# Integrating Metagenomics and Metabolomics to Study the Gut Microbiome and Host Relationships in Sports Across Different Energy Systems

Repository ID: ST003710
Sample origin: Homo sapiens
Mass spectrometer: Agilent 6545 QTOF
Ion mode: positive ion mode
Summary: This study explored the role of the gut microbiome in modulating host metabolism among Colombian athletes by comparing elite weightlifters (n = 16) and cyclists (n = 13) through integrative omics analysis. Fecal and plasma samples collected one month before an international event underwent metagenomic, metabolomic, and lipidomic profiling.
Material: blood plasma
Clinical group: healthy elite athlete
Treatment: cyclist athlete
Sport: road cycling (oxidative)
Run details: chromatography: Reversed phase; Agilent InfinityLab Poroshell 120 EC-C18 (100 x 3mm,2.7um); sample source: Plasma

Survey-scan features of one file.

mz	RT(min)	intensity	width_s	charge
151.871	17.96	2.4e3	12	-
774.633	17.96	2.1e3	12	-
103.954	17.96	2.0e3	10	-
722.539	17.96	1.9e3	9	-
150.863	17.96	1.9e3	9	-
715.574	17.97	1.9e3	22	-
813.042	17.97	1.8e3	5	2
870.511	17.97	1.6e3	18	-
707.541	17.97	1.6e3	8	-
84.946	17.99	6.8e3	22	-
87.937	17.99	5.7e3	19	-
118.967	17.99	5.0e3	25	-
59.050	17.99	4.5e3	24	-
864.498	17.99	3.4e3	25	-
337.167	17.99	3.3e3	18	-
789.555	17.99	2.9e3	8	-
800.038	17.99	1.9e3	17	-
922.465	17.99	1.7e3	14	-
891.521	17.99	1.7e3	6	-
135.117	17.99	1.6e3	19	-
98.982	18.01	6.3e3	26	-
485.359	18.01	2.4e3	23	-
1010.427	18.01	2.1e3	12	-
753.598	18.01	2.1e3	8	-
168.874	18.01	1.5e3	5	-
361.167	18.01	1.3e3	11	-
799.029	18.02	2.1e3	14	-
885.531	18.02	1.8e3	10	-
85.957	18.02	1.3e3	34	-
503.333	18.02	1.3e3	11	-
326.788	18.04	2.2e3	7	-
352.340	18.04	1.9e3	18	-
117.959	18.04	1.8e3	25	-
742.654	18.04	1.6e3	6	-
105.070	18.04	1.5e3	21	-
814.566	18.04	1.5e3	5	-
121.100	18.04	1.4e3	19	-
593.485	18.04	1.3e3	7	-
577.484	18.04	1.2e3	15	-
80.940	18.06	4.3e3	32	-
